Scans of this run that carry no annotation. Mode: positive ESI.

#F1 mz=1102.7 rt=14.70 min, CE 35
339.2 9
485.2 14
486.3 19
487.3 7
504.3 7
536.4 8
607.2 7
608.4 6
632.9 7
647.3 16
648.3 37
665.2 82
666.3 100
746.3 7
892.1 7
893.3 10
1044.3 37
1084.4 37

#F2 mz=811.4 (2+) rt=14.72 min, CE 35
666.1 21
667.0 5
680.1 71
681.0 9
722.7 18
727.7 6
736.6 100
737.6 19
788.1 16
793.1 5
794.0 4
994.4 4
1065.4 7
1066.4 7
1164.4 19
1165.4 15
1221.4 10
1222.5 10

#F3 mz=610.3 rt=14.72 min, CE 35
174.1 3
195.1 18
224.2 3
236.1 8
348.1 3
365.2 13
366.3 5
368.2 13
397.2 99
398.3 23
434.1 2
436.0 14
437.2 3
448.2 100
449.2 23
577.2 22
578.2 8
592.2 3

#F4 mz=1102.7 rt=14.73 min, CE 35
339.3 7
485.4 16
486.2 19
536.1 5
608.2 15
633.4 5
647.2 24
648.2 32
665.2 68
666.3 100
892.3 10
893.3 11
971.5 6
989.3 8
1043.8 8
1044.4 20
1083.6 8
1084.6 34

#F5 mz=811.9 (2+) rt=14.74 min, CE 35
666.3 22
667.0 10
680.2 65
681.0 36
722.8 17
723.5 8
728.0 8
736.8 100
737.5 40
788.5 22
794.1 11
1065.4 6
1066.4 11
1164.5 10
1165.5 23
1166.5 11
1222.5 13
1223.5 6

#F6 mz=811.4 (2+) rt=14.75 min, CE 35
666.0 30
680.1 100
681.0 16
722.4 15
723.1 14
727.6 9
736.3 73
737.0 80
788.2 21
793.1 11
794.0 7
994.4 7
1065.4 13
1066.4 8
1164.4 28
1165.5 20
1221.5 14
1222.5 11

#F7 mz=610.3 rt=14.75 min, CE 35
174.2 3
195.1 17
224.2 3
236.1 9
336.3 3
365.1 16
366.3 5
368.1 12
369.3 3
397.2 100
398.2 23
434.2 4
436.1 12
448.2 99
449.2 24
577.2 24
578.2 7
592.3 4

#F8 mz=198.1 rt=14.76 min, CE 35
181.1 100

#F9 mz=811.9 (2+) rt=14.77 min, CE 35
666.2 24
667.0 10
680.2 64
681.0 36
723.1 22
728.6 6
736.7 100
737.5 54
788.3 14
789.0 10
793.2 6
794.0 9
1066.5 10
1164.5 10
1165.5 29
1166.5 11
1222.5 13
1223.5 7

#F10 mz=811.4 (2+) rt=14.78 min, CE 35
665.9 17
666.5 10
679.7 35
680.4 43
722.6 18
727.6 5
736.5 100
737.4 20
788.1 19
793.1 7
794.0 5
1065.4 10
1066.4 5
1164.4 21
1165.5 15
1166.5 5
1221.5 10
1222.5 7

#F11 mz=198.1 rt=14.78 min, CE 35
181.1 100

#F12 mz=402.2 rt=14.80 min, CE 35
126.1 7
133.0 7
175.1 8
222.9 29
231.3 10
240.0 20
241.1 8
252.9 100
256.9 13
258.8 12
295.1 15
312.1 6
320.4 14
345.0 7
356.2 15
384.2 18
384.8 16
392.7 70

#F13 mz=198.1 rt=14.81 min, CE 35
181.1 100

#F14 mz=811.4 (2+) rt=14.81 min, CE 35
665.8 18
666.5 24
679.8 62
680.5 69
722.6 32
723.4 7
728.1 11
736.3 90
737.0 100
788.1 26
793.1 14
994.4 10
1065.4 16
1066.5 11
1164.5 34
1165.5 25
1221.5 16
1222.5 12

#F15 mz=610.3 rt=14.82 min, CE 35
174.2 3
195.1 18
224.1 3
236.1 8
348.1 3
365.3 13
366.3 5
368.1 12
369.2 3
397.3 100
398.3 25
434.2 3
436.2 13
448.2 98
449.2 23
577.2 23
578.3 10
592.2 3

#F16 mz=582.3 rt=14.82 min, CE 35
181.2 98
198.1 100
368.4 2
452.5 2
518.2 3
524.2 4
543.1 4
555.9 2
564.0 6
565.4 3

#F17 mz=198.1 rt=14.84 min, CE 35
181.1 100

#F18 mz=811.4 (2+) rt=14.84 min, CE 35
666.1 22
666.9 5
680.0 73
680.8 11
722.3 9
723.0 11
727.7 6
736.6 100
737.4 19
788.1 14
793.1 5
793.9 7
1065.4 9
1066.4 5
1164.4 20
1165.4 16
1221.5 10
1222.5 7

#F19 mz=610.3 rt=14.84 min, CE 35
174.1 3
192.2 3
195.1 17
224.1 3
236.1 9
365.3 14
366.3 6
368.1 13
397.2 100
398.2 26
413.2 2
434.2 3
436.2 13
448.2 98
449.3 23
577.2 24
578.2 8
592.3 3

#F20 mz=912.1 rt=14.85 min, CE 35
301.1 72
828.2 61
849.8 66
856.4 78
875.5 76
876.9 100
878.5 70
879.7 77
887.5 64

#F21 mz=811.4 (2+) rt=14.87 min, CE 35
666.1 23
666.9 5
680.1 72
680.9 12
722.6 18
727.6 8
736.6 100
737.4 18
788.1 17
793.2 9
994.3 5
1065.4 9
1066.4 6
1164.4 19
1165.5 18
1166.6 6
1221.6 8
1222.6 8

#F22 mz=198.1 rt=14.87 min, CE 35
181.1 100

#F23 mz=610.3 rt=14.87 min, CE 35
174.3 3
195.1 17
224.2 3
236.1 10
365.2 15
366.3 5
368.2 12
369.2 2
397.3 98
398.4 23
434.2 3
436.1 12
448.2 100
449.2 23
577.2 24
578.3 8
591.2 2
592.2 3

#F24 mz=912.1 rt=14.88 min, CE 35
301.2 30
745.8 26
837.7 60
849.6 33
863.9 32
875.5 60
879.6 38
890.7 25
893.8 100

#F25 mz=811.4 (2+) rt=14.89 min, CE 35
666.1 21
666.9 6
679.7 31
680.5 43
722.3 8
723.0 14
736.6 100
737.4 16
788.0 14
793.2 8
994.4 5
1065.4 10
1066.4 7
1164.5 18
1165.5 14
1166.4 4
1221.4 10
1222.4 8

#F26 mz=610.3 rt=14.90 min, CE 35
174.2 4
192.2 3
195.1 19
196.1 3
236.2 9
348.3 3
365.2 14
366.3 6
368.2 9
369.3 3
397.2 100
398.2 27
434.2 3
436.1 13
448.1 97
449.2 28
577.2 20
578.2 10

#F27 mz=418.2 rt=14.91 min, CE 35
130.2 2
147.1 5
148.1 8
202.2 2
238.1 100
256.0 2
268.1 4
286.1 9
382.0 3
400.0 11

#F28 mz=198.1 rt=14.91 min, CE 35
83.1 3
97.1 2
181.1 100

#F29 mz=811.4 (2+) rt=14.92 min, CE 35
666.1 36
680.0 100
680.9 18
722.6 27
723.4 8
728.1 11
736.2 71
736.9 96
787.7 13
788.5 13
793.1 10
994.4 8
1065.4 14
1066.4 8
1164.4 29
1165.4 19
1221.4 16
1222.5 14

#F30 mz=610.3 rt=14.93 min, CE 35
174.2 3
192.2 3
195.1 17
224.2 3
236.1 9
365.2 13
366.2 5
368.2 11
369.3 3
397.2 91
398.2 23
434.2 3
436.1 12
448.2 100
449.2 22
577.3 23
578.3 8
592.3 3

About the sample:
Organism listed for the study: Spinacia oleracea
Acquired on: LTQ-FT (Thermo Fisher Scientific)
Sample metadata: tissue: leaf; organism: Spinacia oleracea; treatment: normal film; cultivar: Kurohaminstarland
Repository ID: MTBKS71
